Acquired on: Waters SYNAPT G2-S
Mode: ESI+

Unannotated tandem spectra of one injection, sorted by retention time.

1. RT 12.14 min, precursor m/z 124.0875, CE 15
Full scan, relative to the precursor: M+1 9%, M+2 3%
Peak	mass/charge	INTENSITY
1	107.5085	450
2	124.0857	999

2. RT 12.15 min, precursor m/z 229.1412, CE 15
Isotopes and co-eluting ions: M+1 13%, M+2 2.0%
Peak	mass/charge	INTENSITY
1	131.0613	607
2	147.1037	392
3	149.1593	349
4	158.0989	353
5	162.1268	294
6	172.0880	294
7	173.0845	450
8	191.1839	490
9	199.0947	313
10	201.0748	353
11	215.0679	392
12	229.1413	999

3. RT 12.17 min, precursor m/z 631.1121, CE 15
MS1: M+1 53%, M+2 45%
Peak	mass/charge	INTENSITY
1	107.9668	246
2	154.9673	106
3	183.8154	92
4	215.0626	180
5	216.8384	269
6	216.9216	233
7	243.1215	110
8	311.8385	106
9	331.7122	101
10	389.2869	97
11	435.8390	198
12	456.2802	106
13	477.1347	154
14	507.2951	119
15	507.3589	114
16	510.4004	158
17	585.2945	290
18	595.8514	110
19	600.0060	167
20	614.9706	269
21	626.3442	198
22	631.1106	999

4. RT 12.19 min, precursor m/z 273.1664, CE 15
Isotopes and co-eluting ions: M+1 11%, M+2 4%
Peak	mass/charge	INTENSITY
1	103.8855	273
2	118.8575	176
3	118.9362	113
4	119.0744	97
5	144.8844	113
6	160.0771	147
7	161.0713	130
8	161.8267	130
9	173.1292	139
10	176.0840	105
11	176.1441	147
12	180.0763	134
13	181.0819	113
14	196.0648	97
15	202.1611	109
16	206.1737	206
17	254.8613	155
18	259.0194	180
19	260.2877	180
20	261.3252	151
21	262.9671	117
22	273.1674	999

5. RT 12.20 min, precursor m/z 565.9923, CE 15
Peak	mass/charge	INTENSITY
1	106.9551	298
2	107.9656	296
3	219.0956	277
4	226.9556	265
5	244.9561	380
6	249.7310	288
7	360.1242	300
8	365.2769	288
9	367.1464	450
10	367.7932	403
11	395.7706	507
12	404.2610	392
13	407.1574	323
14	453.2325	346
15	462.6562	300
16	485.5667	242
17	493.8799	254
18	498.7900	242
19	512.5184	427
20	562.6910	300
21	565.9890	996
22	565.9978	999

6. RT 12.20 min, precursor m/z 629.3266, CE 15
Peak	mass/charge	INTENSITY
1	175.0341	179
2	275.0990	211
3	342.2356	192
4	367.6661	186
5	395.0798	166
6	448.2303	269
7	456.8584	211
8	532.1711	192
9	537.2552	154
10	546.3563	262
11	583.6517	147
12	585.6436	256
13	595.6812	403
14	596.0123	288
15	600.0005	275
16	600.4055	166
17	600.6376	262
18	605.7343	218
19	611.0292	192
20	617.2720	179
21	617.7756	333
22	629.3259	999

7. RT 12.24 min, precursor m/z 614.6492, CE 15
Peak	mass/charge	INTENSITY
1	140.1846	156
2	184.8883	73
3	187.0836	116
4	200.9572	102
5	214.0055	102
6	216.9176	80
7	226.9523	73
8	232.9778	87
9	259.9140	102
10	268.0708	105
11	347.6915	51
12	355.1470	80
13	457.8357	69
14	544.7423	174
15	610.8639	131
16	614.6471	999

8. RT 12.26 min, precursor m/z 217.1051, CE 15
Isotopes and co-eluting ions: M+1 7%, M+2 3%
Peak	mass/charge	INTENSITY
1	102.0183	590
2	107.0597	795
3	132.0669	959
4	136.9152	726
5	141.0151	999
6	141.0616	749
7	158.0980	500
8	159.0860	522
9	159.1027	545
10	160.0750	568
11	162.8354	477
12	163.0496	590
13	166.1318	681
14	169.8135	840
15	173.0815	541
16	176.7990	454
17	178.8975	818
18	184.1974	454
19	191.9695	636
20	206.1740	477
21	211.9739	636
22	217.1046	863

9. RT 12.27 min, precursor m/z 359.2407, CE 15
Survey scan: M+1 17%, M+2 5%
Peak	mass/charge	INTENSITY
1	105.0717	93
2	117.0721	75
3	167.0112	150
4	189.1116	101
5	194.0290	82
6	204.9895	82
7	228.0831	75
8	233.1753	123
9	236.0996	101
10	240.7837	90
11	264.3033	75
12	269.3064	78
13	284.8353	97
14	288.3206	78
15	300.3485	82
16	303.7097	86
17	311.0169	82
18	325.0592	146
19	332.2012	78
20	336.3861	90
21	356.1771	127
22	359.2373	999

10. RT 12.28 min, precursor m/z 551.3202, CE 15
Peak	mass/charge	INTENSITY
1	226.0731	69
2	298.3483	66
3	313.1839	139
4	335.8202	79
5	371.1683	66
6	372.3579	76
7	392.6807	66
8	411.3784	63
9	434.0148	83
10	460.1668	79
11	469.0607	69
12	469.2090	59
13	485.9491	86
14	511.0393	112
15	513.1854	79
16	517.2823	79
17	517.9580	83
18	521.9722	142
19	522.3046	63
20	538.3044	89
21	551.3121	390
22	551.3226	999

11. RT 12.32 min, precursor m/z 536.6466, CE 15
Peak	mass/charge	INTENSITY
1	117.9095	371
2	126.9296	282
3	168.9232	256
4	181.0246	301
5	212.8041	237
6	250.2077	256
7	256.9250	391
8	282.2831	301
9	323.7499	275
10	359.6891	416
11	370.7625	256
12	375.7819	282
13	384.2693	352
14	390.1985	250
15	422.0463	429
16	438.1526	243
17	478.1755	269
18	486.5641	416
19	514.0667	275
20	524.8759	263
21	533.5633	256
22	536.6428	999

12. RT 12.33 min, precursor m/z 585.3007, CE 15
Peak	mass/charge	INTENSITY
1	135.0328	92
2	200.8642	131
3	213.9726	92
4	213.9910	79
5	266.2311	98
6	274.8947	70
7	301.0316	92
8	316.1796	101
9	364.1754	73
10	459.8918	85
11	476.1445	73
12	481.4839	82
13	486.0919	82
14	490.1691	113
15	495.2448	101
16	549.7046	153
17	550.5143	85
18	550.6597	119
19	551.6567	229
20	566.2473	201
21	571.7012	85
22	585.2974	999

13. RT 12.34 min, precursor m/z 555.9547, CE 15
Peak	mass/charge	INTENSITY
1	150.9726	396
2	158.0962	560
3	158.9634	396
4	170.1046	259
5	186.9449	396
6	248.2442	409
7	259.7872	246
8	373.9295	300
9	388.6837	246
10	390.8994	246
11	399.3053	478
12	406.0049	369
13	420.3261	246
14	441.8905	287
15	444.8810	273
16	452.1826	300
17	461.6757	300
18	470.3491	355
19	477.2202	328
20	486.3709	246
21	541.7575	259
22	555.9572	999

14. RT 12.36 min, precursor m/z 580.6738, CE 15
Peak	mass/charge	INTENSITY
1	142.9375	666
2	158.9655	407
3	184.8915	410
4	192.9632	314
5	224.0235	370
6	226.9483	277
7	226.9562	277
8	242.8503	425
9	243.8697	444
10	243.9431	296
11	294.1412	277
12	312.8775	555
13	388.1178	629
14	411.1309	314
15	429.3310	370
16	469.8578	296
17	482.6981	351
18	486.1630	314
19	508.8472	740
20	551.5314	999
21	560.3768	444
22	580.6694	679

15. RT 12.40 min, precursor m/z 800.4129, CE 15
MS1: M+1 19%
Peak	mass/charge	INTENSITY
1	135.0025	49
2	247.1351	47
3	341.0970	65
4	368.2101	97
5	493.2908	65
6	509.3654	55
7	532.9510	47
8	543.6905	63
9	591.6100	183
10	627.1451	69
11	641.2669	57
12	659.4868	57
13	669.2440	69
14	673.9110	63
15	676.3037	89
16	713.6689	49
17	740.4223	61
18	740.9367	55
19	749.9381	69
20	750.9556	77
21	759.4246	51
22	800.4134	999

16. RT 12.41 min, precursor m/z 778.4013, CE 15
Peak	mass/charge	INTENSITY
1	115.1317	31
2	135.0052	43
3	257.9693	33
4	279.1879	31
5	390.7958	31
6	427.7863	35
7	432.8320	54
8	549.3291	36
9	627.6275	33
10	648.9163	38
11	650.1526	38
12	655.2958	45
13	683.4330	50
14	712.7407	40
15	713.0674	36
16	718.9349	132
17	728.4298	75
18	735.3594	46
19	738.9166	64
20	741.2817	33
21	759.8958	44
22	778.3986	999

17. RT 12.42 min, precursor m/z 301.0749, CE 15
Peak	mass/charge	INTENSITY
1	120.0820	818
2	147.0637	999
3	160.0855	954
4	213.1107	863
5	244.1447	908

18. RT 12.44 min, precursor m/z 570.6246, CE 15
Peak	mass/charge	INTENSITY
1	158.0312	250
2	162.9943	133
3	162.9991	400
4	183.0117	483
5	230.9930	349
6	301.2100	350
7	389.0910	250
8	533.2848	350
9	533.3269	333
10	536.7646	450
11	544.2883	999
12	558.7378	533
13	567.2375	350
14	570.6180	782

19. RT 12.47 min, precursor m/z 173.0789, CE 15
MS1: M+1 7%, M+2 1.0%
Peak	mass/charge	INTENSITY
1	115.0560	391
2	120.0832	559
3	121.0816	500
4	130.0669	456
5	131.0603	760
6	133.0521	543
7	139.0573	348
8	143.0726	673
9	146.9628	586
10	153.0733	999
11	158.0961	413
12	159.1073	326
13	160.1156	413
14	171.1205	500

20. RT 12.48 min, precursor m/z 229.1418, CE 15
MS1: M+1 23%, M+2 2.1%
Peak	mass/charge	INTENSITY
1	120.0808	583
2	132.0777	666
3	146.0977	743
4	148.0895	435
5	150.0752	999
6	174.0693	948
7	174.1310	384
8	175.1305	589
9	187.0895	563
10	188.1171	615
11	189.1130	512
12	199.0951	922
13	229.1433	538

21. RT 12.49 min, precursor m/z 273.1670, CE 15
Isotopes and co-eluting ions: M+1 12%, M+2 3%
Peak	mass/charge	INTENSITY
1	176.1423	253
2	199.1179	291
3	214.1582	329
4	230.1007	696
5	234.1243	177
6	273.1635	999

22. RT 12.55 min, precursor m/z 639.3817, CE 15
Peak	mass/charge	INTENSITY
1	139.0720	121
2	142.9397	57
3	184.8891	61
4	216.9233	64
5	226.0204	61
6	226.9528	134
7	240.9213	73
8	300.8101	61
9	300.8200	108
10	301.2053	76
11	310.2798	54
12	369.1422	96
13	434.0451	54
14	450.9091	86
15	507.2808	194
16	553.3057	99
17	581.2993	57
18	582.4002	54
19	597.1649	162
20	610.0175	134
21	615.2660	185
22	639.3852	999

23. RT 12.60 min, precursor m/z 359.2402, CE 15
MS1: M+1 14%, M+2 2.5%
Peak	mass/charge	INTENSITY
1	189.0452	37
2	199.0981	63
3	215.0437	39
4	217.0515	57
5	244.9336	31
6	255.9103	147
7	268.0176	92
8	308.1783	31
9	312.1351	31
10	321.1624	47
11	324.3740	53
12	329.9677	59
13	340.0443	33
14	340.3767	45
15	344.2565	37
16	348.1952	37
17	359.2410	999

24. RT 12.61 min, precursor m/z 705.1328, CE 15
Peak	mass/charge	INTENSITY
1	264.2625	354
2	319.8740	427
3	327.0717	530
4	327.2262	442
5	371.1630	442
6	383.1534	324
7	398.6680	766
8	480.2461	457
9	484.7890	339
10	495.2536	368
11	495.8664	751
12	515.8130	427
13	533.7287	471
14	535.5499	545
15	563.5973	398
16	581.7842	383
17	599.1878	471
18	639.4221	383
19	649.3968	383
20	666.8993	442
21	705.1290	999
22	705.1411	379

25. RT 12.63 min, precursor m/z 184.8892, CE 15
Peak	mass/charge	INTENSITY
1	105.0466	739
2	143.0719	999
3	158.0952	391
4	168.0807	630

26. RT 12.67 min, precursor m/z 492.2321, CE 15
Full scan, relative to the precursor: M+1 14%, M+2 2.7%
Peak	mass/charge	INTENSITY
1	137.0095	250
2	185.8853	375
3	193.0463	390
4	228.8902	281
5	241.9243	390
6	253.2520	562
7	293.0923	219
8	302.0935	375
9	323.1042	546
10	337.3492	406
11	343.9810	281
12	368.0563	312
13	371.6852	265
14	379.1874	515
15	381.7846	421
16	383.1458	468
17	422.3745	250
18	435.1290	250
19	438.4123	500
20	439.2097	421
21	473.8083	312
22	492.2371	999

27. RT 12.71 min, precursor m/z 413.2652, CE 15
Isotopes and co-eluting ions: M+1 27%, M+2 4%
Peak	mass/charge	INTENSITY
1	128.1045	589
2	184.8871	411
3	184.8925	639
4	195.9689	384
5	272.9701	922
6	308.1540	461
7	358.1613	589
8	371.1570	999
9	371.1657	845
10	372.1608	255
11	372.1675	703
12	413.2620	768

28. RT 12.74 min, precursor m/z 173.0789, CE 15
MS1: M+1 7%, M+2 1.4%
Peak	mass/charge	INTENSITY
1	103.0529	210
2	112.1300	999
3	114.1301	197
4	119.0611	197
5	122.0164	210
6	130.0640	736
7	132.0827	302
8	135.0930	618
9	136.0510	250
10	137.0981	355
11	144.0812	340
12	148.0862	250
13	161.1012	579

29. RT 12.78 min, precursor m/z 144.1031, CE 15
Peak	mass/charge	INTENSITY
1	104.0517	482
2	106.8784	217
3	108.9658	100
4	112.9465	264
5	119.8668	88
6	127.8558	106
7	132.8594	118
8	138.9362	94
9	144.0995	999

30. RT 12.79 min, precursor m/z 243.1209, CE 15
Peak	mass/charge	INTENSITY
1	110.0984	274
2	118.9292	960
3	123.0665	567
4	124.0852	666
5	133.0856	313
6	142.0995	999
7	145.0969	548
8	147.0816	294
9	154.1106	548
10	162.1069	803
11	170.0856	274
12	171.1076	274
13	175.1034	372
14	197.1030	470
15	201.0373	372
16	201.9498	607
17	210.1154	744
18	210.8078	627
19	228.1471	490
20	234.8949	646

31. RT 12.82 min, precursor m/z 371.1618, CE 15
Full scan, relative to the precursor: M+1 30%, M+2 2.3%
Peak	mass/charge	INTENSITY
1	107.9668	500
2	135.0051	666
3	168.0778	666
4	272.0507	694
5	287.2065	444
6	289.9745	777
7	293.3127	527
8	309.1284	999
9	312.3244	416
10	327.9019	860
11	348.3733	583
12	371.1613	916

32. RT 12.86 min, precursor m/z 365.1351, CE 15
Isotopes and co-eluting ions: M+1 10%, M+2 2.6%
Peak	mass/charge	INTENSITY
1	109.1027	548
2	130.0758	740
3	238.1370	548
4	281.0597	999
5	299.0001	483
6	300.1804	967
7	307.1833	483
8	308.7930	709
9	365.1351	984

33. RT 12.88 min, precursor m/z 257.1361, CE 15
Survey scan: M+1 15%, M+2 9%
Peak	mass/charge	INTENSITY
1	106.0687	334
2	118.0672	999
3	132.0667	420
4	137.0810	320
5	142.0776	480
6	145.0930	380
7	162.0618	320
8	202.1541	500
9	214.1275	280
10	226.0975	300
11	242.0892	340
12	257.1330	919

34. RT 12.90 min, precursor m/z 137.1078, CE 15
Peak	mass/charge	INTENSITY
1	121.0876	999
2	137.1058	357

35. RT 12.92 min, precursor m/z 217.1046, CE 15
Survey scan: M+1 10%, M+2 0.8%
Peak	mass/charge	INTENSITY
1	105.0896	321
2	116.0510	456
3	119.0658	345
4	119.1316	321
5	126.1182	296
6	143.0739	432
7	146.1597	271
8	149.9517	284
9	152.9413	332
10	155.0649	271
11	168.1060	271
12	169.1830	740
13	175.1203	419
14	177.1157	296
15	177.1349	321
16	180.1484	999
17	186.0088	296
18	187.9453	345
19	191.2476	567
20	192.9672	333
21	195.1593	284
22	203.0854	284

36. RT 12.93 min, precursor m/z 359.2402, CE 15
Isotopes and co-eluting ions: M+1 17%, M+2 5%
Peak	mass/charge	INTENSITY
1	145.0112	93
2	156.1527	65
3	178.2075	93
4	217.9438	50
5	224.0318	68
6	225.7430	50
7	270.7854	111
8	275.1408	97
9	313.1897	90
10	320.0099	72
11	337.0639	68
12	345.1732	111
13	345.7419	65
14	352.3239	72
15	353.8084	79
16	356.3102	118
17	359.2406	999

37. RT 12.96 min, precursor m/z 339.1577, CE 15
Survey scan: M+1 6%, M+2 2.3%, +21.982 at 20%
Peak	mass/charge	INTENSITY
1	191.0319	596
2	213.1133	322
3	217.1330	306
4	242.1592	273
5	283.1974	242
6	301.0782	999

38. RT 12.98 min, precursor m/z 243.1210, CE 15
Peak	mass/charge	INTENSITY
1	113.9204	679
2	124.0876	579
3	132.0669	506
4	134.0945	370
5	136.0021	481
6	138.9182	370
7	143.1527	469
8	162.1053	481
9	165.8128	395
10	182.0964	407
11	187.0954	604
12	199.1178	370
13	202.1342	999
14	207.8278	358
15	212.2184	518
16	218.0193	333
17	229.9674	407
18	230.2166	419
19	237.2284	345
20	238.1519	456
21	239.0217	395
22	243.1221	380

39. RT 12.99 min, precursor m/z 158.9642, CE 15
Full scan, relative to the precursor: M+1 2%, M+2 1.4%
Peak	mass/charge	INTENSITY
1	118.0593	372
2	118.0622	775
3	121.0797	999
4	139.0529	731
5	147.0783	366
6	156.0852	463

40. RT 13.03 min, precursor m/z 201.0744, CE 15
Peak	mass/charge	INTENSITY
1	103.0548	354
2	147.0659	409
3	148.1146	500
4	159.0914	395
5	159.1053	476
6	161.1075	999

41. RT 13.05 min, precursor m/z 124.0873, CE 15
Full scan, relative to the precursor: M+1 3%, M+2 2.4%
Peak	mass/charge	INTENSITY
1	102.8720	821
2	107.0701	688
3	107.8770	999
4	108.0803	488
5	108.9625	621
6	110.0443	511
7	124.0847	910

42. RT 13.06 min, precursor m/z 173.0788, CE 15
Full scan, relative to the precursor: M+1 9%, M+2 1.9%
Peak	mass/charge	INTENSITY
1	118.0652	718
2	130.0658	531
3	132.0674	500
4	135.0707	905
5	137.0977	562
6	144.0811	999
7	157.0608	624
8	158.0923	780
9	159.1079	618
10	161.0981	780
11	164.9903	531

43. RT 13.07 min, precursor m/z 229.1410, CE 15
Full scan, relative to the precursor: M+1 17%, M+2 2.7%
Peak	mass/charge	INTENSITY
1	130.0658	881
2	132.0687	588
3	132.0800	548
4	148.0881	509
5	149.0749	333
6	150.1089	470
7	154.0623	568
8	163.1053	548
9	170.0840	294
10	174.1268	311
11	176.1071	372
12	176.1168	607
13	185.0865	313
14	186.1219	999
15	198.0929	431
16	211.0856	725
17	213.1068	367
18	229.1405	764

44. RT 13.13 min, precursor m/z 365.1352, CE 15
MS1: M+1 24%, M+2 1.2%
Peak	mass/charge	INTENSITY
1	185.8900	452
2	196.9856	452
3	203.0885	357
4	204.0859	500
5	250.0751	476
6	283.0526	999
7	301.0077	738
8	310.1860	357
9	326.9554	452
10	339.2059	619
11	339.4031	785

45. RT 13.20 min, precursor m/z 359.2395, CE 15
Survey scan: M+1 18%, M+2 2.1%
Peak	mass/charge	INTENSITY
1	108.9669	44
2	119.0885	18
3	131.8219	30
4	184.8909	18
5	193.0325	20
6	202.9087	26
7	224.0285	42
8	226.9500	30
9	236.0490	29
10	257.3068	22
11	260.2324	48
12	261.1261	26
13	283.2599	21
14	283.8564	27
15	293.1906	24
16	312.9467	31
17	325.1826	21
18	327.1629	59
19	328.1021	20
20	354.1758	48
21	359.2404	999

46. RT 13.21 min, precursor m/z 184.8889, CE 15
Peak	mass/charge	INTENSITY
1	101.1116	733
2	101.9254	653
3	115.0544	658
4	136.0884	999
5	142.1590	999
6	146.8157	566
7	159.0910	533
8	160.0862	500

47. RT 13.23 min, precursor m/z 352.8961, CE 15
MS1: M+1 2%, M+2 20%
Peak	mass/charge	INTENSITY
1	125.1063	83
2	148.0881	999
3	167.8627	229
4	192.0525	203
5	230.1396	229
6	230.1485	187
7	255.1190	130
8	271.1597	130
9	285.1100	177
10	288.1493	177
11	293.0641	145
12	295.2013	78
13	313.2122	104
14	335.1248	78

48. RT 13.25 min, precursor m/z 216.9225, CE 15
Peak	mass/charge	INTENSITY
1	108.9989	617
2	116.1576	527
3	120.1385	654
4	121.0740	472
5	124.9899	545
6	128.0625	763
7	131.8764	472
8	135.0897	690
9	137.0386	436
10	137.0445	636
11	144.0796	454
12	144.8115	999
13	149.8192	625
14	155.1776	490
15	174.1697	890
16	174.7991	672
17	176.0931	536
18	180.0155	599
19	182.1035	636
20	191.0287	726
21	203.1426	472
22	210.9868	454

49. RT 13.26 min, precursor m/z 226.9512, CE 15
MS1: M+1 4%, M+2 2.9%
Peak	mass/charge	INTENSITY
1	105.0446	137
2	110.0716	229
3	124.0845	247
4	132.0836	367
5	140.9985	257
6	147.0791	284
7	148.0887	999
8	149.0709	247
9	149.0843	238
10	168.1286	211
11	172.1016	174
12	184.1116	153
13	185.0709	275
14	185.0828	174
15	189.1152	192
16	190.1190	147
17	197.9597	247
18	210.1075	477
19	213.1496	312
20	213.8650	128
21	224.9066	137

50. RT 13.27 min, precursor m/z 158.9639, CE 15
Peak	mass/charge	INTENSITY
1	101.0137	714
2	108.0721	999
3	129.0407	845
4	133.0741	904

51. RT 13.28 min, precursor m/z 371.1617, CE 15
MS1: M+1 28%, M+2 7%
Peak	mass/charge	INTENSITY
1	135.0041	513
2	175.0372	459
3	175.0679	621
4	184.8849	486
5	216.1307	486
6	226.1583	675
7	247.0295	999
8	298.2396	459
9	322.6608	513
10	330.9601	513
11	354.2624	675
12	359.1868	540
13	371.1577	405

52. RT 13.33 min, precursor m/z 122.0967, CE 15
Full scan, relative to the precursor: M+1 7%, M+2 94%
Peak	mass/charge	INTENSITY
1	107.0572	999
2	107.0749	820
3	122.0981	464

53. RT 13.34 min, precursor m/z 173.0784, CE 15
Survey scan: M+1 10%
Peak	mass/charge	INTENSITY
1	106.0665	783
2	107.0497	920
3	108.0836	447
4	120.0816	431
5	130.0667	333
6	131.0736	685
7	133.0761	999
8	134.0712	862
9	134.0894	470
10	135.0629	392
11	147.1040	823
12	156.0816	411
13	158.0956	313
14	160.0787	450
15	161.0342	411
16	162.1153	627
17	171.1064	411

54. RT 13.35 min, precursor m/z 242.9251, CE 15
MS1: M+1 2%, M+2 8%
Peak	mass/charge	INTENSITY
1	106.0686	624
2	106.9460	599
3	118.0622	999
4	120.0445	400
5	124.0866	719
6	128.0661	575
7	133.1041	450
8	139.0518	566
9	147.0755	375
10	148.0875	500
11	149.0817	874
12	159.1026	475
13	160.1544	400
14	164.1172	724
15	171.0772	418
16	171.0987	575
17	186.1219	599
18	190.0996	823
19	202.1602	475
20	210.0992	974
21	214.1557	500
22	225.1520	649

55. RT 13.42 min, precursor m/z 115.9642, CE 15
Peak	mass/charge	INTENSITY
1	105.9448	720
2	106.6208	999

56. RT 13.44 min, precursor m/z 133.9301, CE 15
Peak	mass/charge	INTENSITY
1	101.1138	628
2	107.0638	999
3	110.1372	714
4	112.8625	400
5	118.1508	794
6	120.0182	514
7	122.0729	400
8	122.9361	428
9	127.9507	428

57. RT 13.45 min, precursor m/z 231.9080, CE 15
Peak	mass/charge	INTENSITY
1	108.9510	202
2	114.9549	159
3	118.9218	999
4	129.0060	249
5	130.8861	170
6	130.8989	409
7	131.9042	236
8	132.8848	238
9	132.9053	942
10	134.9107	534
11	134.9724	204
12	148.8979	182
13	149.9315	338
14	150.9386	238
15	151.9050	260
16	164.0417	318
17	168.9258	318
18	175.9161	182
19	190.9654	204
20	194.9118	568
21	217.2192	261
22	227.0837	431

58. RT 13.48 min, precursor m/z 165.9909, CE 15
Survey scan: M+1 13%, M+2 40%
Peak	mass/charge	INTENSITY
1	108.9643	958
2	151.0268	583
3	155.1982	999

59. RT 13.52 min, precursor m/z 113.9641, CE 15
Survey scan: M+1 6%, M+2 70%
Peak	mass/charge	INTENSITY
1	107.0455	999
2	109.8678	841
3	111.0749	898
4	112.0607	785

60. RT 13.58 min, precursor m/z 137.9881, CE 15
Peak	mass/charge	INTENSITY
1	100.9569	981
2	108.8960	999
3	112.9432	869
4	133.8541	689
5	133.9932	912

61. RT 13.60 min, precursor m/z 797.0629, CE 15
Peak	mass/charge	INTENSITY
1	129.0636	425
2	129.1038	325
3	163.0495	350
4	259.0600	861
5	280.3206	512
6	375.0233	325
7	375.6917	462
8	392.1873	524
9	464.1001	387
10	519.1179	599
11	566.8671	537
12	614.5826	487
13	652.7225	312
14	675.5615	325
15	701.9743	400
16	706.7534	462
17	710.7915	350
18	743.6831	999
19	749.1766	587
20	763.3611	549
21	765.7466	537
22	773.0825	400

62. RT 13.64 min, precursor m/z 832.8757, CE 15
Peak	mass/charge	INTENSITY
1	129.1005	340
2	233.9556	818
3	251.1501	318
4	326.1670	568
5	389.8157	340
6	389.8515	318
7	410.2663	545
8	618.6009	454
9	622.6767	999
10	687.6074	431
11	690.7052	772
12	725.6257	340
13	739.3544	659
14	742.0929	954
15	746.0931	772
16	753.5296	568
17	757.6884	340
18	762.7028	500
19	799.4851	431
20	819.7923	454

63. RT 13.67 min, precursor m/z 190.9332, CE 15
Peak	mass/charge	INTENSITY
1	107.9633	694
2	110.9227	416
3	114.9587	638
4	132.9026	500
5	133.9034	721
6	145.0658	805
7	147.0911	999
8	148.0514	916
9	159.0798	555
